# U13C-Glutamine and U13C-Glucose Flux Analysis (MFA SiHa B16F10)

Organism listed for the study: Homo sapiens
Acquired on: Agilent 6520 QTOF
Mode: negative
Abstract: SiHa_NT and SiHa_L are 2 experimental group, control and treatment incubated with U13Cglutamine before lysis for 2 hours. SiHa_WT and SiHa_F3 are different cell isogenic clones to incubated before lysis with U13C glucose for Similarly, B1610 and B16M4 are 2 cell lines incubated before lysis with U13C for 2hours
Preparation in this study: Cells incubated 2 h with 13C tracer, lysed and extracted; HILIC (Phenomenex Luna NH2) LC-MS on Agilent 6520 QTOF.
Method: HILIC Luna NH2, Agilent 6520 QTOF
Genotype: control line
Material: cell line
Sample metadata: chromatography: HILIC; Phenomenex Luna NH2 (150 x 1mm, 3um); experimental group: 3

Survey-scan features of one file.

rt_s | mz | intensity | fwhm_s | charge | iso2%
277 | 483.232 | 1.2e3 | 4 | - | -
278 | 365.119 | 2.0e3 | 38 | - | -
279 | 220.054 | 1.3e3 | 18 | - | -
280 | 227.082 | 1.8e3 | 8 | - | -
280 | 290.040 | 1.4e3 | 7 | - | -
282 | 315.151 | 2.8e3 | 9 | - | -
282 | 874.594 | 1.6e3 | 7 | - | -
282 | 479.175 | 1.4e3 | 39 | 1 | -
283 | 229.091 | 1.3e3 | 55 | - | -
284 | 600.234 | 2.0e3 | 71 | - | -
284 | 205.160 | 1.0e3 | 91 | - | -
285 | 272.103 | 1.7e3 | 58 | - | -
285 | 805.570 | 1.5e3 | 26 | - | -
285 | 467.182 | 1.1e3 | 7 | - | -
286 | 349.151 | 3.6e3 | 33 | - | -
286 | 299.092 | 2.1e3 | 15 | - | -
286 | 293.171 | 1.7e3 | 10 | - | -
286 | 428.178 | 1.3e3 | 52 | - | -
287 | 253.123 | 2.1e3 | 33 | - | -
287 | 389.308 | 2.0e3 | 34 | - | -
287 | 304.150 | 1.9e3 | 7 | - | -
287 | 156.063 | 1.7e3 | 42 | - | -
287 | 246.076 | 1.3e3 | 8 | - | -
287 | 204.069 | 1.1e3 | 9 | - | -
288 | 261.083 | 1.6e3 | 22 | - | -
289 | 158.126 | 2.8e3 | 40 | - | -
289 | 821.581 | 1.2e3 | 32 | 1 | -
289 | 248.077 | 1.1e3 | 28 | - | -
290 | 466.175 | 2.1e3 | 48 | - | -
290 | 319.120 | 1.6e3 | 10 | - | -
290 | 869.588 | 1.3e3 | 84 | - | -
290 | 691.976 | 1.0e3 | 75 | - | -
290 | 242.082 | 1.0e3 | 35 | - | -
291 | 328.144 | 3.5e3 | 51 | - | -
291 | 291.102 | 1.1e3 | 17 | - | -
291 | 290.051 | 1.0e3 | 4 | - | -
292 | 519.175 | 1.5e3 | 9 | - | -
292 | 594.508 | 1.3e3 | 26 | 1 | -
293 | 180.060 | 1.4e3 | 27 | - | -
293 | 227.079 | 1.2e3 | 12 | - | -
